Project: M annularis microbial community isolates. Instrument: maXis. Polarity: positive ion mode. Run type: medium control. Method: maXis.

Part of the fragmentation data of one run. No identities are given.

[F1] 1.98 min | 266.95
	134.94 627
	180.95 1000
	184.92 518
	200.93 664
	234.92 545
	237.93 527
	240.95 563
	245.42 563
	246.94 746
	248.97 527

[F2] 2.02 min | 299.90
	176.15 604
	251.43 670
	252.41 648
	260.92 583
	262.92 890
	270.93 967
	274.92 1000
	285.22 561
	293.41 659
	297.81 626

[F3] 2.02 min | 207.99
	101.99 438
	138.93 484
	170.95 469
	175.96 430
	183.99 508
	184.46 484
	184.97 1000
	191.94 531
	194.91 500
	194.96 516

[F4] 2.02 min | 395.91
	139.05 565
	212.11 586
	256.59 535
	330.91 596
	353.36 646
	358.88 545
	360.88 535
	377.91 1000
	378.90 565
	395.92 556

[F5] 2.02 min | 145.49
	96.52 605
	97.96 532
	106.89 578
	115.97 862
	123.97 605
	124.97 743
	128.04 504
	133.98 1000
	142.98 899
	145.49 633

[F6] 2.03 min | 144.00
	98.46 496
	99.46 519
	102.01 542
	104.02 405
	106.96 527
	115.97 382
	124.97 832
	125.98 672
	133.98 1000
	134.48 397

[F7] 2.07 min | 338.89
	230.93 670
	253.95 713
	279.46 617
	287.92 617
	296.92 724
	299.90 883
	319.89 787
	329.90 755
	331.22 1000
	331.60 734

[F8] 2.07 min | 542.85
	279.26 521
	368.90 773
	391.62 479
	429.84 563
	446.86 538
	457.14 487
	464.87 908
	480.48 588
	498.51 1000
	508.01 597

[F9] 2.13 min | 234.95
	180.32 79
	180.92 125
	191.94 145
	198.93 185
	209.96 110
	214.92 93
	216.94 354
	218.94 134
	223.76 85
	234.95 1000

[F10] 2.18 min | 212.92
	124.98 686
	125.99 528
	133.98 1000
	142.98 673
	164.93 428
	164.97 472
	183.43 390
	194.91 497
	200.95 396
	209.96 465

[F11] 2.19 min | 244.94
	180.13 866
	182.63 752
	199.93 722
	203.91 938
	211.11 608
	213.91 619
	216.94 814
	221.93 1000
	239.94 938
	240.94 608

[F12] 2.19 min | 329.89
	225.43 647
	251.90 894
	260.80 706
	260.92 706
	286.93 776
	292.89 694
	297.57 670
	299.91 1000
	325.69 670
	328.12 706

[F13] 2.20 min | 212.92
	124.97 559
	125.99 500
	133.98 1000
	142.98 452
	163.96 458
	175.97 426
	180.95 585
	194.91 452
	194.95 564
	212.96 404

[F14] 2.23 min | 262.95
	164.97 191
	176.92 205
	184.96 201
	198.93 194
	216.95 360
	226.92 212
	234.95 270
	239.93 209
	244.94 1000
	262.95 245

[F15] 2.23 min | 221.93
	134.95 1000
	169.45 618
	171.12 892
	172.97 716
	180.95 951
	196.47 627
	196.98 657
	198.96 794
	202.95 598
	209.95 755

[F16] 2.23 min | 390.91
	294.39 720
	331.90 667
	348.86 893
	350.86 1000
	350.95 559
	354.89 602
	359.56 570
	368.88 613
	374.88 774
	390.65 613

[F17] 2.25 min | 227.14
	138.97 171
	166.96 387
	184.97 520
	191.19 163
	193.95 168
	200.94 251
	201.44 187
	201.96 168
	216.96 171
	227.14 1000

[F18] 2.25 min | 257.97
	198.93 698
	208.43 373
	214.92 414
	214.95 361
	216.94 408
	220.94 349
	223.92 396
	225.95 385
	234.95 1000
	257.96 432

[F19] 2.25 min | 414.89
	259.88 461
	330.40 479
	334.86 513
	337.88 461
	339.84 461
	361.18 521
	369.53 530
	378.87 769
	391.89 504
	396.88 1000

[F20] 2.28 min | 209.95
	97.96 492
	98.95 542
	125.99 542
	133.98 667
	142.99 1000
	156.97 533
	174.99 908
	184.97 658
	195.62 550
	202.46 550

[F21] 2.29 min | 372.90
	202.28 348
	266.63 300
	315.48 337
	332.88 348
	354.88 1000
	355.89 893
	356.54 337
	356.88 444
	370.70 315
	372.90 855

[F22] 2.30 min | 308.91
	186.91 461
	231.89 433
	269.89 426
	270.43 397
	274.91 1000
	282.91 582
	286.03 383
	286.94 560
	288.87 426
	291.40 575

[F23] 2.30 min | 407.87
	164.15 613
	234.44 774
	251.88 667
	264.84 645
	318.90 925
	327.87 1000
	329.39 667
	331.53 656
	341.23 989
	341.26 656

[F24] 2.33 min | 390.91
	224.89 637
	238.09 598
	269.91 667
	287.88 1000
	305.83 579
	307.90 539
	311.90 627
	330.85 608
	380.38 559
	382.00 549

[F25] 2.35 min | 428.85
	173.09 596
	211.41 617
	283.91 638
	329.83 606
	331.78 691
	332.86 606
	359.87 681
	363.20 1000
	368.94 691
	385.20 638

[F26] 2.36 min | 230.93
	106.96 491
	147.11 579
	170.95 544
	173.97 518
	174.17 491
	190.98 518
	191.94 1000
	194.44 535
	209.96 597
	212.95 526

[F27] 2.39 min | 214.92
	125.98 562
	160.94 518
	164.93 607
	172.06 518
	182.93 554
	183.93 1000
	187.46 589
	193.94 518
	198.01 518
	209.95 509

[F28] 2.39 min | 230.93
	158.93 701
	174.90 639
	179.09 587
	184.96 639
	191.94 814
	200.95 619
	212.92 959
	214.45 546
	221.92 526
	230.93 1000

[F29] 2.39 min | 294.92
	122.06 631
	173.94 602
	214.92 631
	216.94 806
	234.95 622
	242.91 748
	251.92 942
	260.93 1000
	278.92 592
	294.92 592

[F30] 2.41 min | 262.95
	162.95 349
	180.95 418
	195.98 307
	198.93 407
	200.95 339
	204.45 281
	207.39 291
	223.11 312
	241.43 291
	244.94 1000

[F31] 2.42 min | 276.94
	134.94 169
	162.94 167
	180.95 299
	198.93 353
	200.93 153
	212.92 163
	216.94 386
	234.95 1000
	235.95 171
	257.97 217

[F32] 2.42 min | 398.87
	254.38 590
	292.35 660
	311.87 650
	320.88 560
	329.89 1000
	330.55 620
	337.98 750
	338.89 560
	356.89 580
	382.87 720

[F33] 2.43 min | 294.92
	215.89 600
	221.93 726
	230.90 600
	260.91 1000
	269.43 684
	269.92 600
	276.91 653
	278.93 726
	282.47 621
	294.92 790

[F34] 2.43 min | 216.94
	116.93 564
	140.92 532
	153.00 511
	170.94 596
	174.98 606
	189.13 532
	197.97 596
	200.94 1000
	210.77 564
	215.05 511

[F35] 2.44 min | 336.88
	260.40 500
	261.97 541
	263.11 451
	269.92 1000
	270.90 524
	275.90 484
	290.90 746
	294.92 672
	299.90 836
	310.37 549

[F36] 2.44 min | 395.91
	183.13 483
	292.91 533
	318.13 450
	338.88 733
	346.87 575
	352.86 625
	354.89 1000
	372.89 733
	374.43 533
	377.90 875

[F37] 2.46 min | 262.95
	216.94 291
	221.92 447
	226.93 316
	236.95 426
	239.93 274
	244.93 1000
	246.94 519
	252.93 270
	260.92 371
	262.95 274

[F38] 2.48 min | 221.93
	98.92 355
	132.99 355
	134.94 471
	138.46 326
	162.94 395
	180.95 1000
	193.48 360
	194.91 436
	200.64 360
	213.92 390

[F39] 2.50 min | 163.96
	106.97 363
	115.97 783
	119.03 388
	124.97 937
	133.98 376
	142.98 1000
	143.49 325
	143.99 318
	152.96 306
	154.95 331

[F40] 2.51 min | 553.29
	131.09 504
	146.98 469
	367.20 549
	396.29 478
	461.83 541
	475.25 487
	489.33 532
	513.49 469
	526.45 549
	553.30 1000

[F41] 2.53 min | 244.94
	142.98 400
	171.13 407
	176.90 379
	191.95 493
	209.98 386
	214.46 393
	230.93 1000
	230.96 421
	231.94 428
	240.61 393

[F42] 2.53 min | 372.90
	104.84 285
	255.37 285
	274.18 309
	328.06 285
	329.92 314
	336.87 271
	348.25 290
	354.89 1000
	355.89 348
	356.88 300

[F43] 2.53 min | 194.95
	105.00 464
	115.81 379
	135.05 418
	138.98 431
	165.10 399
	165.48 418
	171.57 444
	172.56 444
	174.97 1000
	186.54 431

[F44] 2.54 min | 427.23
	295.63 150
	322.88 147
	330.41 147
	360.87 147
	361.95 157
	363.20 1000
	363.71 309
	363.75 157
	364.88 169
	408.81 176

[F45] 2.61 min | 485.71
	154.15 597
	332.61 719
	347.16 649
	350.87 746
	411.18 869
	428.85 807
	441.93 693
	446.86 667
	464.88 1000
	485.95 631

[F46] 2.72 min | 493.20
	120.08 652
	173.09 412
	177.10 444
	245.07 492
	288.16 636
	323.11 401
	447.86 524
	451.18 578
	491.58 497
	493.19 1000

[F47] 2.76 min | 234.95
	129.48 251
	169.93 251
	180.92 383
	194.95 295
	196.59 247
	198.93 295
	204.48 271
	212.97 283
	216.94 1000
	234.96 940

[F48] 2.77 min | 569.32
	205.23 385
	406.00 373
	412.25 385
	422.21 379
	484.24 385
	503.26 578
	504.18 379
	527.95 397
	533.55 404
	569.32 1000

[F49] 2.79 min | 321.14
	120.08 319
	179.05 367
	242.10 330
	249.65 346
	250.13 330
	276.00 330
	293.03 346
	299.90 330
	308.91 356
	321.13 1000

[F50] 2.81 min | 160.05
	105.75 427
	106.99 1000
	115.97 406
	116.98 326
	120.94 370
	121.55 464
	125.97 398
	157.48 623
	158.00 486
	160.05 413

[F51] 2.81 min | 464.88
	212.11 618
	229.06 496
	327.65 471
	362.37 528
	405.62 569
	406.14 512
	425.12 521
	441.20 504
	461.76 480
	463.23 1000

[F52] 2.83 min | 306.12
	230.93 573
	257.94 289
	258.90 427
	262.89 276
	264.90 343
	266.64 293
	269.41 284
	301.43 284
	304.23 431
	306.12 1000

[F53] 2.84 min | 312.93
	186.52 250
	266.41 306
	276.91 427
	284.24 263
	290.90 392
	294.92 1000
	296.92 491
	299.90 392
	311.17 297
	312.93 590

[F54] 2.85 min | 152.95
	99.37 338
	105.04 481
	116.93 1000
	132.00 406
	133.98 406
	134.94 842
	139.01 451
	140.17 421
	141.99 338
	152.95 774

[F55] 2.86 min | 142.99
	103.96 465
	116.94 421
	120.03 377
	122.02 395
	124.97 860
	125.99 368
	133.98 1000
	134.53 491
	134.94 430
	143.00 377

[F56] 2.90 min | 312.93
	223.09 190
	235.92 200
	241.94 311
	276.92 413
	281.90 197
	294.92 1000
	295.19 276
	308.90 314
	312.93 435
	312.96 203

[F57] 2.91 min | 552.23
	267.11 438
	293.41 544
	410.86 455
	414.22 438
	426.15 447
	450.33 679
	453.16 518
	501.22 438
	546.77 536
	552.23 1000

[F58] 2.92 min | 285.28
	170.01 606
	215.89 615
	230.94 586
	234.39 577
	236.95 1000
	244.93 683
	252.93 548
	260.91 769
	261.98 567
	269.92 740

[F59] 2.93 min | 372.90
	129.11 624
	177.54 564
	307.60 564
	333.47 594
	336.88 842
	341.41 733
	350.68 604
	354.89 1000
	355.89 644
	372.90 782

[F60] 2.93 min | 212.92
	130.41 525
	142.98 542
	144.99 517
	152.95 483
	155.92 542
	158.93 500
	163.96 1000
	167.04 466
	181.97 508
	187.97 559

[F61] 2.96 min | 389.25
	173.06 117
	265.37 113
	270.91 117
	277.05 117
	307.60 113
	322.88 202
	359.59 115
	362.91 126
	364.91 211
	389.25 1000

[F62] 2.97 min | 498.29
	337.25 430
	381.15 430
	395.51 397
	418.57 510
	443.55 583
	450.83 397
	451.03 371
	453.56 391
	462.26 1000
	463.27 490

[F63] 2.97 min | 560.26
	305.73 122
	335.63 124
	373.31 124
	414.78 122
	444.16 137
	447.19 122
	542.25 144
	557.27 171
	558.25 339
	560.26 1000

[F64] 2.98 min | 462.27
	290.90 279
	321.89 456
	335.24 266
	368.89 291
	382.34 279
	387.86 253
	428.29 565
	429.29 316
	446.29 1000
	447.29 270

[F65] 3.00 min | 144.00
	104.01 356
	114.78 443
	115.97 513
	121.97 1000
	124.97 504
	125.99 678
	131.97 539
	133.96 400
	133.98 469
	143.98 496

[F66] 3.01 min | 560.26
	146.09 455
	194.03 393
	311.41 482
	322.89 527
	402.50 536
	444.85 482
	480.81 509
	493.82 402
	495.02 393
	560.27 1000

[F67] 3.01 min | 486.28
	347.25 305
	350.89 490
	359.37 284
	366.81 300
	368.88 279
	428.85 484
	444.84 347
	446.86 1000
	464.87 752
	465.87 316

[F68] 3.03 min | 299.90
	122.68 570
	193.07 580
	194.91 800
	254.43 540
	258.93 550
	259.41 590
	260.91 1000
	289.11 610
	297.89 540
	299.90 590

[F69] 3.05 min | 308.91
	239.10 266
	261.64 596
	262.15 271
	263.43 266
	265.41 266
	268.92 340
	290.09 320
	290.13 266
	291.14 291
	309.14 1000

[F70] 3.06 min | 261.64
	113.98 72
	173.13 62
	222.61 63
	228.64 69
	230.64 108
	243.63 273
	244.13 66
	252.63 501
	253.14 211
	261.64 1000

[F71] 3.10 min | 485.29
	392.83 755
	413.27 765
	428.86 908
	429.86 979
	446.86 1000
	464.88 908
	470.29 816
	476.27 663
	483.16 775
	485.28 775

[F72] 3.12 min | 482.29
	307.40 553
	310.90 638
	313.39 755
	365.86 755
	367.49 638
	405.30 596
	416.97 596
	418.38 660
	426.29 904
	444.31 1000

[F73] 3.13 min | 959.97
	672.73 292
	701.28 454
	769.61 323
	790.44 338
	814.27 331
	824.78 392
	878.60 346
	924.00 300
	928.64 354
	959.96 1000

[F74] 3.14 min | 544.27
	144.08 104
	183.13 98
	322.89 93
	395.52 93
	428.85 133
	446.87 100
	453.96 100
	464.87 114
	503.01 95
	544.27 1000

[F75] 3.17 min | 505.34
	122.90 504
	155.09 415
	276.83 406
	366.87 455
	393.12 561
	405.86 577
	410.44 406
	453.32 553
	505.27 455
	505.33 1000

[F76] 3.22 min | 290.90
	163.97 649
	185.44 660
	188.99 575
	220.93 617
	224.88 638
	244.94 627
	247.88 734
	262.92 596
	289.18 1000
	291.15 724

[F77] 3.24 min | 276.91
	139.27 185
	162.16 192
	162.94 182
	176.08 175
	180.95 412
	198.93 425
	234.95 1000
	240.43 185
	252.96 247
	257.97 506

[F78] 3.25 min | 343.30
	198.88 84
	225.13 97
	240.23 1000
	241.24 167
	265.92 88
	305.04 91
	320.87 84
	323.22 83
	328.90 95
	343.29 129

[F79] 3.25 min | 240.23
	143.99 1000
	166.94 602
	184.94 663
	192.15 592
	195.89 623
	198.43 694
	200.95 592
	210.97 582
	220.91 571
	233.44 633

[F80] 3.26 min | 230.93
	157.11 508
	159.01 589
	174.43 484
	176.90 468
	184.44 427
	194.93 532
	200.95 1000
	206.97 484
	212.94 500
	229.14 839

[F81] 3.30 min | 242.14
	144.00 336
	147.08 223
	165.10 241
	171.12 253
	203.93 238
	206.12 226
	224.13 362
	233.13 1000
	233.63 253
	242.14 517

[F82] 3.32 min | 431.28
	180.33 189
	254.91 186
	358.88 189
	363.85 186
	372.51 204
	392.86 182
	400.87 179
	402.85 176
	429.26 292
	431.28 1000

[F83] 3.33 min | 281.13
	126.80 413
	190.12 488
	193.95 455
	233.13 504
	236.96 471
	245.94 471
	246.44 521
	260.91 1000
	261.41 430
	270.41 818

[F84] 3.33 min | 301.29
	122.08 222
	239.25 204
	240.23 1000
	241.24 271
	242.62 187
	255.89 218
	267.91 194
	282.17 197
	292.41 211
	301.28 423

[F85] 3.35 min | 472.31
	272.37 145
	284.87 114
	339.09 158
	369.88 134
	410.25 127
	422.17 155
	428.84 186
	446.85 266
	454.83 114
	472.30 1000

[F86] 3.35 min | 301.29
	163.01 276
	166.90 266
	210.95 302
	240.23 849
	241.23 1000
	241.97 318
	248.94 292
	275.56 318
	301.03 344
	301.29 484

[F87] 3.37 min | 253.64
	195.13 241
	198.93 156
	214.92 281
	216.94 232
	217.94 207
	230.93 262
	234.95 1000
	235.95 241
	236.95 191
	253.96 170

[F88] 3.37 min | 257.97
	133.98 282
	197.63 278
	199.91 297
	205.17 330
	214.92 479
	216.94 957
	218.64 344
	234.95 1000
	235.94 282
	257.96 387

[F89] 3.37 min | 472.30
	200.75 407
	375.85 329
	383.84 437
	392.81 497
	396.27 395
	399.83 341
	428.85 329
	430.84 329
	431.49 371
	472.30 1000

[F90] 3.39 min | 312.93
	200.95 229
	244.64 277
	267.92 261
	276.91 1000
	284.92 221
	288.99 273
	294.92 771
	296.92 394
	301.57 253
	312.93 361

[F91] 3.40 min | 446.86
	242.90 121
	262.91 132
	298.17 121
	321.25 141
	359.87 134
	394.86 150
	414.30 1000
	415.30 128
	420.46 117
	432.32 145

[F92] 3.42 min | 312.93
	244.64 198
	245.14 207
	253.64 1000
	254.14 350
	254.65 203
	262.65 360
	276.91 147
	290.90 143
	294.92 284
	312.93 330

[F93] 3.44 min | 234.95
	158.93 326
	192.11 343
	194.16 315
	199.67 320
	201.45 579
	214.93 337
	216.94 494
	221.12 326
	232.96 343
	234.95 1000

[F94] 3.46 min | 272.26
	180.92 118
	214.92 96
	232.92 150
	234.95 251
	248.95 107
	253.91 93
	260.93 108
	263.92 96
	269.91 135
	272.26 1000

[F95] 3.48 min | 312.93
	136.87 320
	225.86 279
	253.64 297
	260.88 284
	272.90 324
	276.91 874
	286.90 406
	293.16 279
	294.92 1000
	312.93 360

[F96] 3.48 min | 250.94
	99.00 280
	182.94 308
	191.91 407
	198.93 531
	199.70 270
	200.95 284
	216.94 953
	221.92 270
	234.95 1000
	235.95 365

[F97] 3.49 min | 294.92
	212.92 1000
	214.92 504
	221.93 391
	239.94 384
	245.93 414
	253.66 451
	260.92 428
	269.93 398
	276.93 421
	294.92 654

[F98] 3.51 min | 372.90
	294.37 292
	307.50 311
	317.89 282
	329.99 249
	336.88 306
	337.38 258
	339.89 254
	344.20 273
	354.88 1000
	354.92 340

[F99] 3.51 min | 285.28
	198.95 509
	227.91 552
	242.90 483
	243.90 491
	244.94 1000
	248.93 509
	251.91 483
	265.05 517
	268.41 448
	269.92 474

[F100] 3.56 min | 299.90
	186.92 556
	189.91 600
	212.92 933
	214.92 678
	246.50 589
	257.25 1000
	260.89 700
	261.92 656
	270.94 622
	278.91 656
